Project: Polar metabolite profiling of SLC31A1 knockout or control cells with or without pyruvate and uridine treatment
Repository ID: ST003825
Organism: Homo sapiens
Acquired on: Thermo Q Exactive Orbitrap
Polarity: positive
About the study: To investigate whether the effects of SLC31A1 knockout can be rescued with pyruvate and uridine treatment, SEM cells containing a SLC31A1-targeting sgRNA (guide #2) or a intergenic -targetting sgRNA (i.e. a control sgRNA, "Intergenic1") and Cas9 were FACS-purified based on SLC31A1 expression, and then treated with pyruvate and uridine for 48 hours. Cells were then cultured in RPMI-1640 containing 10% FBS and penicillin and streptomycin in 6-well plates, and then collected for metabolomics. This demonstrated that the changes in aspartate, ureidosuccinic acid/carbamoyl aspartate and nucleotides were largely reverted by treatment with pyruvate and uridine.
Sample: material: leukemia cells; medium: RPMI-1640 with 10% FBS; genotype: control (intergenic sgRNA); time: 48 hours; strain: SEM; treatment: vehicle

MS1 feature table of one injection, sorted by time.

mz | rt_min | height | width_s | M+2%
678.699 | 18.43 | 6.2e4 | 24 | -
796.691 | 18.43 | 5.6e4 | 14 | -
141.066 | 18.43 | 5.0e4 | 105 | -
880.673 | 18.43 | 4.4e4 | 12 | -
610.692 | 18.43 | 4.4e4 | 17 | -
544.752 | 18.43 | 4.1e4 | 11 | -
682.760 | 18.43 | 3.9e4 | 17 | -
530.776 | 18.43 | 3.8e4 | 15 | -
824.683 | 18.43 | 3.4e4 | 23 | -
248.197 | 18.43 | 2.9e4 | 11 | -
202.892 | 18.46 | 3.6e5 | 24 | -
404.776 | 18.46 | 2.9e5 | 18 | -
510.741 | 18.46 | 2.6e5 | 20 | -
444.769 | 18.46 | 2.3e5 | 18 | -
344.838 | 18.46 | 2.2e5 | 20 | -
574.802 | 18.46 | 2.1e5 | 21 | -
160.894 | 18.46 | 1.7e5 | 18 | -
528.778 | 18.46 | 1.2e5 | 18 | -
590.777 | 18.46 | 1.0e5 | 17 | -
696.736 | 18.46 | 9.1e4 | 24 | -
420.750 | 18.46 | 8.6e4 | 15 | -
572.740 | 18.46 | 8.3e4 | 21 | -
656.721 | 18.46 | 8.1e4 | 21 | -
460.743 | 18.46 | 7.3e4 | 12 | -
780.717 | 18.46 | 7.2e4 | 18 | -
712.710 | 18.46 | 6.8e4 | 15 | -
628.729 | 18.46 | 6.7e4 | 18 | -
276.831 | 18.46 | 5.7e4 | 14 | -
490.821 | 18.46 | 5.4e4 | 15 | -
430.818 | 18.46 | 5.3e4 | 20 | -
490.757 | 18.46 | 5.3e4 | 12 | -
384.792 | 18.46 | 5.2e4 | 15 | -
632.675 | 18.46 | 4.9e4 | 20 | -
79.990 | 18.46 | 4.8e4 | 23 | -
160.889 | 18.46 | 3.6e4 | 17 | -
185.165 | 18.46 | 3.5e4 | 24 | -
636.736 | 18.46 | 3.5e4 | 8 | -
528.714 | 18.46 | 3.3e4 | 14 | -
160.913 | 18.46 | 3.2e4 | 17 | -
309.226 | 18.46 | 3.1e4 | 93 | -
344.854 | 18.46 | 3.0e4 | 12 | -
338.804 | 18.48 | 3.8e5 | 18 | -
260.857 | 18.48 | 2.1e5 | 20 | -
218.866 | 18.48 | 1.8e5 | 17 | -
300.810 | 18.48 | 1.7e5 | 14 | -
382.794 | 18.48 | 1.6e5 | 17 | -
284.875 | 18.48 | 1.6e5 | 23 | -
430.792 | 18.48 | 1.2e5 | 21 | -
612.755 | 18.48 | 1.1e5 | 18 | -
634.738 | 18.48 | 1.0e5 | 15 | -
718.719 | 18.48 | 9.7e4 | 24 | -
466.776 | 18.48 | 9.7e4 | 20 | -
550.760 | 18.48 | 9.6e4 | 15 | -
360.813 | 18.48 | 8.7e4 | 12 | -
144.936 | 18.48 | 8.4e4 | 14 | -
354.778 | 18.48 | 7.5e4 | 14 | -
594.723 | 18.48 | 7.4e4 | 23 | -
171.138 | 18.48 | 7.2e4 | 105 | -
74.060 | 18.48 | 6.6e4 | 111 | -
160.910 | 18.48 | 6.6e4 | 17 | -
734.693 | 18.48 | 6.2e4 | 18 | -
232.841 | 18.48 | 6.2e4 | 11 | -
672.695 | 18.48 | 4.9e4 | 14 | -
186.196 | 18.48 | 3.8e4 | 95 | -
738.639 | 18.48 | 3.4e4 | 17 | -
918.632 | 18.48 | 3.4e4 | 14 | -
468.774 | 18.48 | 3.3e4 | 12 | -
356.777 | 18.48 | 3.2e4 | 8 | -
152.016 | 18.48 | 3.0e4 | 70 | -
618.699 | 18.48 | 2.8e4 | 15 | -
96.928 | 18.51 | 3.2e5 | 14 | -
160.908 | 18.51 | 1.5e5 | 21 | -
228.195 | 18.51 | 1.3e5 | 121 | -
164.897 | 18.51 | 1.3e5 | 21 | -
340.802 | 18.51 | 1.1e5 | 17 | -
526.715 | 18.51 | 1.0e5 | 18 | -
406.774 | 18.51 | 8.7e4 | 15 | -
180.871 | 18.51 | 8.4e4 | 15 | -
156.945 | 18.51 | 7.4e4 | 40 | -
160.892 | 18.51 | 7.2e4 | 20 | -
740.702 | 18.51 | 7.0e4 | 24 | -
160.955 | 18.51 | 6.5e4 | 17 | -
138.919 | 18.51 | 6.2e4 | 23 | -
514.802 | 18.51 | 5.8e4 | 20 | -
262.855 | 18.51 | 5.8e4 | 17 | -
213.160 | 18.51 | 5.7e4 | 110 | -
322.857 | 18.51 | 5.6e4 | 17 | -
315.174 | 18.51 | 5.2e4 | 101 | -
566.705 | 18.51 | 5.2e4 | 14 | -
482.750 | 18.51 | 4.6e4 | 15 | -
314.787 | 18.51 | 4.3e4 | 15 | -
429.238 | 18.51 | 4.1e4 | 23 | -
778.654 | 18.51 | 3.5e4 | 15 | -
238.891 | 18.51 | 3.1e4 | 26 | -
142.123 | 18.51 | 3.0e4 | 60 | -
129.139 | 18.53 | 3.7e5 | 116 | -
196.938 | 18.53 | 8.7e4 | 38 | -
650.712 | 18.53 | 5.2e4 | 14 | -
504.733 | 18.53 | 4.9e4 | 17 | -
592.775 | 18.53 | 4.6e4 | 14 | -
250.051 | 18.53 | 4.5e4 | 35 | -
452.814 | 18.53 | 3.9e4 | 21 | -
212.912 | 18.53 | 3.4e4 | 12 | -
146.980 | 18.53 | 3.2e4 | 84 | -
279.092 | 18.53 | 3.2e4 | 40 | -
149.060 | 18.53 | 2.9e4 | 93 | -
144.923 | 18.56 | 1.8e5 | 12 | -
182.165 | 18.56 | 6.0e4 | 110 | -
606.750 | 18.56 | 4.9e4 | 18 | -
162.055 | 18.56 | 4.7e4 | 104 | -
160.848 | 18.56 | 4.3e4 | 12 | -
222.112 | 18.56 | 3.8e4 | 95 | -
802.700 | 18.58 | 7.5e4 | 24 | -
393.289 | 18.58 | 5.2e4 | 40 | -
175.090 | 18.58 | 4.9e4 | 99 | -
179.064 | 18.58 | 3.0e4 | 43 | -
163.050 | 18.58 | 3.0e4 | 26 | -
228.232 | 18.61 | 3.3e4 | 57 | -
102.128 | 18.64 | 7.4e4 | 104 | -
160.896 | 18.64 | 7.3e4 | 9 | -
166.097 | 18.66 | 4.5e4 | 108 | -
710.071 | 18.66 | 3.6e4 | 14 | -
136.039 | 18.66 | 2.9e4 | 70 | -
110.060 | 18.66 | 2.9e4 | 45 | -
399.249 | 18.69 | 5.4e4 | 99 | -
114.055 | 18.69 | 3.3e4 | 92 | -
157.133 | 18.71 | 6.6e4 | 110 | -
138.091 | 18.71 | 4.7e4 | 104 | -
159.186 | 18.74 | 3.4e4 | 99 | -
836.697 | 18.74 | 3.3e4 | 20 | -
916.737 | 18.74 | 3.3e4 | 36 | -
329.004 | 18.76 | 8.1e4 | 108 | -
128.915 | 18.76 | 3.6e4 | 20 | -
174.076 | 18.76 | 3.3e4 | 95 | -
88.076 | 18.81 | 3.0e5 | 97 | -
123.055 | 18.81 | 1.3e5 | 95 | -
690.715 | 18.81 | 4.1e4 | 33 | -
230.140 | 18.81 | 3.2e4 | 93 | -
314.902 | 18.84 | 4.1e4 | 33 | -
84.044 | 18.84 | 3.7e4 | 107 | -
168.123 | 18.84 | 3.0e4 | 30 | -
820.729 | 18.84 | 2.9e4 | 31 | -
502.812 | 18.87 | 1.4e5 | 36 | -
568.781 | 18.87 | 1.2e5 | 36 | -
608.802 | 18.87 | 6.4e4 | 34 | -
692.778 | 18.87 | 6.3e4 | 30 | -
608.775 | 18.87 | 5.0e4 | 30 | -
652.764 | 18.87 | 4.3e4 | 30 | -
814.717 | 18.87 | 3.5e4 | 34 | -
838.758 | 18.87 | 3.3e4 | 28 | -
436.839 | 18.87 | 3.1e4 | 34 | -
424.863 | 18.89 | 1.1e5 | 30 | -
128.949 | 18.89 | 8.0e4 | 22 | -
464.881 | 18.89 | 5.9e4 | 31 | -
630.780 | 18.89 | 5.6e4 | 34 | -
155.081 | 18.89 | 5.3e4 | 104 | -
732.799 | 18.89 | 5.0e4 | 37 | -
530.829 | 18.89 | 4.3e4 | 23 | -
938.720 | 18.89 | 3.9e4 | 30 | -
698.787 | 18.89 | 3.5e4 | 20 | -
398.844 | 18.89 | 2.9e4 | 34 | -
402.881 | 18.92 | 1.1e5 | 36 | -
486.863 | 18.92 | 6.7e4 | 30 | -
670.801 | 18.92 | 6.7e4 | 34 | -
75.100 | 18.92 | 6.5e4 | 110 | -
184.073 | 18.92 | 6.1e4 | 68 | -
570.844 | 18.92 | 6.0e4 | 26 | -
151.096 | 18.92 | 5.6e4 | 107 | -
221.003 | 18.92 | 4.8e4 | 12 | -
654.826 | 18.92 | 4.4e4 | 26 | -
484.894 | 18.92 | 4.0e4 | 53 | -
440.941 | 18.92 | 3.9e4 | 12 | -
592.827 | 18.92 | 3.7e4 | 28 | -
854.732 | 18.92 | 3.4e4 | 36 | -
242.985 | 18.92 | 3.0e4 | 8 | -
900.763 | 18.92 | 3.0e4 | 22 | -
206.943 | 18.92 | 2.8e4 | 64 | -
508.845 | 18.94 | 4.8e4 | 28 | -
632.843 | 18.94 | 4.7e4 | 23 | -
736.746 | 18.94 | 3.6e4 | 25 | -
592.801 | 18.94 | 3.2e4 | 25 | -
135.102 | 18.94 | 3.2e4 | 96 | -
275.913 | 18.94 | 2.9e4 | 31 | -
674.741 | 18.97 | 5.4e4 | 25 | -
548.866 | 18.97 | 4.8e4 | 23 | -
716.824 | 18.97 | 3.6e4 | 28 | -
614.805 | 18.97 | 3.4e4 | 23 | -
676.803 | 18.97 | 3.3e4 | 23 | -
160.016 | 18.97 | 3.0e4 | 57 | -
380.873 | 19.00 | 3.0e5 | 31 | -
486.838 | 19.00 | 9.4e4 | 30 | -
552.811 | 19.00 | 8.4e4 | 25 | -
714.762 | 19.00 | 4.5e4 | 33 | -
286.928 | 19.00 | 3.2e4 | 42 | -
636.790 | 19.00 | 3.1e4 | 28 | -
816.780 | 19.00 | 3.1e4 | 30 | -
446.845 | 19.02 | 2.0e5 | 33 | -
754.777 | 19.05 | 3.6e4 | 31 | -
146.081 | 19.13 | 5.5e4 | 111 | -
374.853 | 19.26 | 2.9e4 | 63 | -
154.044 | 19.41 | 6.0e4 | 105 | -
165.068 | 19.41 | 2.9e4 | 55 | -
168.085 | 19.44 | 2.8e4 | 84 | -
176.092 | 19.47 | 3.3e4 | 86 | -
139.123 | 19.49 | 3.4e5 | 13 | -
143.040 | 19.49 | 2.4e5 | 45 | -
244.190 | 19.49 | 8.6e4 | 102 | -
338.851 | 19.52 | 3.7e4 | 42 | -
188.092 | 19.62 | 4.6e4 | 101 | -
234.922 | 19.65 | 4.1e4 | 42 | -
202.918 | 19.67 | 5.2e4 | 44 | -
239.139 | 19.70 | 1.7e5 | 105 | -
251.185 | 19.70 | 5.3e4 | 110 | -
226.180 | 19.73 | 1.1e5 | 110 | -
120.023 | 19.73 | 2.9e4 | 50 | -
242.910 | 19.75 | 4.1e4 | 47 | -
163.133 | 19.78 | 5.4e4 | 111 | -
362.897 | 19.80 | 6.2e4 | 31 | -
139.087 | 19.80 | 3.0e4 | 78 | -
123.040 | 19.86 | 1.6e5 | 78 | -
422.863 | 19.88 | 3.8e4 | 20 | -
250.988 | 19.88 | 2.9e4 | 84 | -
143.040 | 19.91 | 2.7e5 | 25 | -
296.925 | 19.91 | 1.5e5 | 27 | -
182.077 | 19.91 | 1.2e5 | 69 | -
297.959 | 19.91 | 7.3e4 | 20 | -
180.044 | 19.91 | 7.3e4 | 64 | -
378.871 | 19.91 | 6.7e4 | 30 | -
190.107 | 19.91 | 4.6e4 | 86 | -
300.896 | 19.91 | 3.7e4 | 34 | -
360.863 | 19.91 | 2.9e4 | 30 | -
161.050 | 19.94 | 2.9e5 | 61 | -
179.061 | 19.94 | 1.3e5 | 59 | -
218.949 | 19.94 | 8.3e4 | 47 | -
137.050 | 19.94 | 8.1e4 | 59 | -
186.944 | 19.94 | 7.8e4 | 27 | -
390.876 | 19.94 | 6.7e4 | 22 | -
312.899 | 19.94 | 6.0e4 | 33 | -
438.838 | 19.94 | 5.7e4 | 23 | -
273.960 | 19.94 | 5.1e4 | 20 | -
139.018 | 19.94 | 4.9e4 | 81 | -
226.936 | 19.94 | 4.8e4 | 59 | -
241.154 | 19.94 | 4.6e4 | 99 | -
219.983 | 19.94 | 4.1e4 | 36 | -
215.028 | 19.94 | 3.5e4 | 28 | -
460.821 | 19.94 | 3.5e4 | 27 | -
194.085 | 19.94 | 3.5e4 | 83 | -
102.013 | 19.94 | 3.2e4 | 49 | -
452.880 | 19.94 | 3.2e4 | 11 | -
292.908 | 19.94 | 3.1e4 | 77 | -
257.038 | 19.94 | 3.1e4 | 30 | -
374.902 | 19.96 | 1.5e5 | 19 | -
119.040 | 19.96 | 7.3e4 | 63 | -
239.027 | 19.96 | 7.1e4 | 25 | -
198.001 | 19.96 | 6.8e4 | 33 | -
351.936 | 19.96 | 6.2e4 | 16 | -
237.993 | 19.96 | 5.4e4 | 30 | -
166.064 | 19.96 | 4.2e4 | 75 | -
293.004 | 19.96 | 3.5e4 | 14 | -
141.051 | 19.96 | 3.3e4 | 73 | -
